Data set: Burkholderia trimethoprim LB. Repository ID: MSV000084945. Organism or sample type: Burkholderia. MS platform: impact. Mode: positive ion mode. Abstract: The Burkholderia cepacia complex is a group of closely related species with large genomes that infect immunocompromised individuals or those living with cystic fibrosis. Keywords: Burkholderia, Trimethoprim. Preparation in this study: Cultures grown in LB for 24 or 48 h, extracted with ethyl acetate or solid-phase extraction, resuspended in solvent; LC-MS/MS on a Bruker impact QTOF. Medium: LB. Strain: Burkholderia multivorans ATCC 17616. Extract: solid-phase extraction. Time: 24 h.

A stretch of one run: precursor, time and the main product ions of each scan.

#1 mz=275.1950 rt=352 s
[131.0811:999]
[275.1968:519]
[86.0593:484]
[114.0546:437]
[70.0643:412]
[116.0701:403]
[149.0919:400]
[85.0757:119]
[86.0960:115]
[257.1863:81]

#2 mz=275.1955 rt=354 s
[131.0814:999]
[275.1968:544]
[70.0642:510]
[116.0699:437]
[86.0593:432]
[114.0546:417]
[149.0918:408]
[86.0961:147]
[85.0755:134]
[211.1439:91]

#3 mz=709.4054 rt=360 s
[215.1385:999]
[709.4045:280]
[566.3296:279]
[70.0641:151]
[567.3311:123]
[216.1421:120]
[453.2470:113]
[707.3397:111]
[316.1856:109]
[392.1824:86]

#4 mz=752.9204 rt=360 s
[215.1383:999]
[752.9196:606]
[653.3608:504]
[360.1918:427]
[340.1606:210]
[296.1974:207]
[453.2438:177]
[70.0642:171]
[654.3633:133]
[226.1183:130]

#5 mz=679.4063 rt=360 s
[213.1230:999]
[214.1261:107]
[70.0642:81]
[679.4058:71]
[116.0700:50]

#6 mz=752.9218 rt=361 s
[215.1379:999]
[752.9176:560]
[653.3572:522]
[360.1904:477]
[340.1599:194]
[654.3625:190]
[453.2440:170]
[296.1936:159]
[70.0634:146]
[316.1863:134]

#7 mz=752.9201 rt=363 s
[215.1390:999]
[360.1908:576]
[752.9208:539]
[653.3613:490]
[340.1595:242]
[296.1971:212]
[751.3640:170]
[70.0638:159]
[453.2454:153]
[654.3608:146]

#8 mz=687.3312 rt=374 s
[229.1547:999]
[687.3333:545]
[70.0644:272]
[440.2510:242]
[217.0818:178]
[212.1026:161]
[230.1577:131]
[288.1184:99]
[534.2202:83]
[167.0814:68]

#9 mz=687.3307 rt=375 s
[229.1547:999]
[687.3337:564]
[440.2510:309]
[70.0643:211]
[217.0822:209]
[212.1032:163]
[288.1197:125]
[230.1583:117]
[534.2213:97]
[167.0814:82]

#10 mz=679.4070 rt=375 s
[213.1235:999]
[214.1258:125]
[679.4100:77]
[70.0642:72]

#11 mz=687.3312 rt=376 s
[229.1544:999]
[687.3330:539]
[440.2507:305]
[70.0641:197]
[217.0820:194]
[212.1029:156]
[230.1579:117]
[288.1187:115]
[534.2211:100]
[441.2530:72]

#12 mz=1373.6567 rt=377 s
[1373.6626:999]
[440.2504:109]
[934.4161:97]
[935.4176:46]
[441.2559:25]
[553.3356:15]
[229.1537:14]
[916.4080:13]
[1145.5157:13]
[552.3760:13]

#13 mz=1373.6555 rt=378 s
[1373.6592:999]
[440.2491:101]
[934.4131:91]
[935.4163:43]
[1025.5668:20]
[552.3771:18]
[1145.5101:18]
[441.2535:17]
[916.4064:17]
[790.4118:15]

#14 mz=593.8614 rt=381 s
[244.1285:999]
[147.0755:189]
[70.0639:185]
[593.8623:151]
[325.1865:123]
[226.1179:123]
[245.1313:120]
[211.1432:55]
[183.1486:48]
[227.1009:48]

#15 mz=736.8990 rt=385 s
[736.8977:999]
[230.1127:940]
[70.0638:272]
[213.1233:177]
[231.1152:125]
[337.2229:113]
[183.1485:107]
[229.1534:101]
[735.3710:96]
[245.1297:88]

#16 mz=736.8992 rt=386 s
[736.8984:999]
[230.1133:973]
[70.0642:198]
[231.1158:124]
[213.1224:107]
[183.1488:102]
[337.2225:93]
[245.1270:79]
[213.0876:73]
[217.1330:73]

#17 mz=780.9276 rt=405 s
[780.9268:999]
[211.1430:166]
[244.1294:154]
[229.1538:140]
[324.2279:109]
[457.2690:109]
[245.1151:104]
[183.1478:98]
[227.1131:93]
[70.0645:90]

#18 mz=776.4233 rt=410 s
[245.1137:999]
[776.4247:433]
[725.4200:282]
[230.1142:146]
[726.4210:110]
[331.1608:109]
[246.1162:109]
[70.0640:105]
[296.1968:103]
[229.1546:83]

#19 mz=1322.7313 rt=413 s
[1322.7362:999]
[827.4287:281]
[496.3128:124]
[828.4330:102]
[1078.6256:61]
[583.3253:53]
[397.2445:48]
[1079.6364:37]
[829.4354:36]
[497.3183:31]

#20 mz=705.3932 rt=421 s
[230.1134:999]
[705.3934:250]
[70.0641:180]
[229.1541:144]
[231.1164:96]
[183.1487:80]
[213.0860:66]
[337.2237:60]
[310.2140:56]
[365.2186:54]

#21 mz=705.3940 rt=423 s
[230.1133:999]
[705.3943:225]
[70.0639:224]
[229.1554:209]
[231.1157:127]
[183.1484:75]
[337.2230:71]
[310.2114:68]
[213.0861:59]
[530.2986:54]

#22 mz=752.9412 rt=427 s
[360.1914:999]
[263.1386:290]
[361.1953:226]
[752.9397:187]
[211.1434:72]
[70.0645:71]
[229.1532:69]
[183.1486:58]
[459.2611:45]
[326.2080:42]

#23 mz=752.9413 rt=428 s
[360.1918:999]
[263.1385:264]
[361.1958:198]
[752.9426:176]
[70.0639:59]
[211.1442:51]
[264.1438:44]

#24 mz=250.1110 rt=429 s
[182.0499:999]
[250.1126:926]
[134.0461:377]
[165.0231:157]
[194.0497:116]
[183.0511:85]

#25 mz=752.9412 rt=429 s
[360.1923:999]
[263.1396:276]
[361.1955:207]
[752.9431:173]
[70.0644:61]
[211.1440:53]
[459.2606:43]

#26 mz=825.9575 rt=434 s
[825.9571:999]
[344.1811:993]
[725.4184:578]
[227.1023:374]
[230.1131:330]
[583.3237:247]
[726.4202:226]
[296.1959:208]
[331.1612:200]
[345.1852:158]

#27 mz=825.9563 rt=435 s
[344.1813:999]
[825.9573:827]
[725.4160:509]
[227.1021:292]
[230.1136:223]
[726.4245:199]
[331.1604:194]
[345.1863:165]
[296.1976:164]
[583.3246:149]

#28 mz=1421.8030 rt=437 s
[1421.8015:999]
[926.4968:139]
[927.4998:74]
[496.3101:45]
[1078.6279:37]
[583.3259:26]
[397.2444:23]
[1079.6317:20]
[593.3633:13]

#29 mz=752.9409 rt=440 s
[360.1913:999]
[263.1385:242]
[361.1945:223]
[752.9415:136]

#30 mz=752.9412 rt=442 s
[360.1920:999]
[263.1393:253]
[361.1955:233]
[752.9419:155]

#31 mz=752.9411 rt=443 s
[360.1913:999]
[263.1385:231]
[361.1942:215]
[752.9408:144]
[70.0641:41]

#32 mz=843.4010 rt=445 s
[843.3990:999]
[771.4166:57]
[229.1545:54]
[70.0649:44]
[772.4175:27]
[245.1118:26]
[86.0957:23]
[230.1139:21]
[183.1491:20]
[344.1804:19]

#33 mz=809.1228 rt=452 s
[245.1128:999]
[809.1212:522]
[230.1132:419]
[807.4391:198]
[806.9324:155]
[70.0635:139]
[246.1151:122]
[583.3228:113]
[215.1388:111]
[806.4364:103]

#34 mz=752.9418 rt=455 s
[360.1915:999]
[263.1391:250]
[361.1944:210]
[752.9376:145]
[670.6922:89]
[671.0255:75]
[70.0640:69]
[183.1490:61]
[673.0331:57]
[211.1430:48]

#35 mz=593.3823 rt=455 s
[244.1288:999]
[593.3818:179]
[211.1441:163]
[147.0760:155]
[70.0640:141]
[245.1310:128]
[183.1479:104]
[310.2122:102]
[229.1538:62]
[227.1026:45]

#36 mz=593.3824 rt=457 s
[244.1289:999]
[147.0764:214]
[211.1438:161]
[70.0641:153]
[593.3848:144]
[245.1313:123]
[310.2121:100]
[183.1492:75]
[227.1027:47]
[86.0958:45]

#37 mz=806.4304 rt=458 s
[230.1124:999]
[245.1124:808]
[806.4286:296]
[70.0638:171]
[215.1375:128]
[583.3236:112]
[231.1164:110]
[611.3534:108]
[566.3268:105]
[342.1801:86]

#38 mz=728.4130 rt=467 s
[728.4136:999]
[310.2129:305]
[211.1435:274]
[197.1283:241]
[344.1797:167]
[70.0640:165]
[229.1550:159]
[409.2816:146]
[183.1486:127]
[227.1031:104]

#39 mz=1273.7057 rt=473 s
[1273.7096:999]
[344.1813:56]
[566.3292:33]

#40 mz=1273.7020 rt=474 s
[1273.7075:999]
[344.1816:62]
[566.3270:48]
[1262.7170:30]
[1047.5858:28]

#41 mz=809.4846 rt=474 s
[473.2761:999]
[809.4828:414]
[474.2786:264]
[376.2216:123]
[70.0642:99]
[245.1255:97]
[475.2806:58]
[342.1822:57]
[229.1545:56]
[360.1918:54]

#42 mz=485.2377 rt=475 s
[291.1448:999]
[123.0657:213]
[485.2412:195]
[292.1486:147]
[195.1010:106]
[261.0977:81]
[70.0639:55]
[245.1051:54]
[275.1145:51]

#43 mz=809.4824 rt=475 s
[473.2750:999]
[809.4827:388]
[474.2790:322]
[376.2222:130]
[245.1267:110]
[70.0643:101]
[229.1540:95]
[72.0793:76]
[342.1824:65]
[360.1907:63]

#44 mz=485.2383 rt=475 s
[291.1443:999]
[123.0656:241]
[485.2373:227]
[292.1486:144]
[195.1012:138]
[261.0987:93]
[245.1032:82]
[70.0633:54]

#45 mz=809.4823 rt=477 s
[473.2764:999]
[809.4830:415]
[474.2788:292]
[376.2239:96]
[342.1823:77]
[70.0641:75]
[245.1271:72]
[229.1539:67]
[475.2847:52]
[572.3457:50]

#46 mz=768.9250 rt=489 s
[245.1137:999]
[768.9289:220]
[710.4223:143]
[70.0640:141]
[246.1167:91]
[767.4218:74]
[310.2133:63]
[229.1547:61]
[583.3263:58]
[711.4255:55]

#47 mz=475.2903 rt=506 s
[475.2897:999]
[235.1181:632]
[350.2431:232]
[110.0710:115]
[236.1200:66]
[116.0685:54]
[70.0632:53]

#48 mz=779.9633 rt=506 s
[245.1127:999]
[779.9644:410]
[246.1151:92]
[732.4988:90]
[70.0637:80]
[211.1426:68]
[86.0966:65]
[101.0695:50]

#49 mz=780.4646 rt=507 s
[245.1122:999]
[780.4681:236]
[246.1167:120]
[86.0953:102]
[70.0634:95]
[732.4991:74]
[101.0699:64]
[229.1540:48]
[211.1430:45]
[583.3214:41]

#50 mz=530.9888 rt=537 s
[276.9900:999]
[88.0206:231]
[277.9909:119]
[278.9859:65]
[70.0645:50]

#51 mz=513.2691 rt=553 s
[291.1447:999]
[513.2698:222]
[292.1478:176]
[123.0655:170]
[223.1322:83]
[261.0969:46]

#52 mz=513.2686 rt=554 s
[291.1449:999]
[123.0658:188]
[513.2705:175]
[292.1479:160]
[223.1328:100]
[261.0982:54]
[230.1165:48]

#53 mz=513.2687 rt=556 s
[291.1447:999]
[123.0657:207]
[513.2698:175]
[292.1482:155]
[223.1327:98]
[261.0982:61]
[275.1132:44]

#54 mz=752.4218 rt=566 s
[229.1530:999]
[530.2933:554]
[155.0802:294]
[531.2938:200]
[230.1547:118]
[127.0851:110]
[70.0640:97]
[302.1497:61]
[752.4144:61]
[120.0803:55]

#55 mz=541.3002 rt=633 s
[291.1451:999]
[541.3015:224]
[292.1490:171]
[123.0663:157]
[261.0994:53]
[245.1038:45]
[251.1655:43]

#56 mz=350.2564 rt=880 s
[350.2580:999]
[131.0005:566]
[295.1950:403]
[313.2040:271]
[239.2376:262]
[112.0272:157]

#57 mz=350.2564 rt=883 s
[131.0006:999]
[350.2566:821]
[295.1929:487]
[313.2029:394]
[112.0271:320]
[331.2158:257]
[223.0470:200]
[313.2737:136]
[149.0110:123]
[231.1399:119]

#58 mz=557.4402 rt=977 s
[378.2885:999]
[245.1582:821]
[557.4413:654]
[378.7910:490]
[112.0267:384]
[223.0486:322]
[415.2726:226]
[323.2250:224]
[341.2356:188]
[379.2911:125]

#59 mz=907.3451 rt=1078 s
[907.3481:999]

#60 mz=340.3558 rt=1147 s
[340.3579:999]
[102.0905:105]
[88.0749:99]
[116.1067:55]
[74.0593:35]
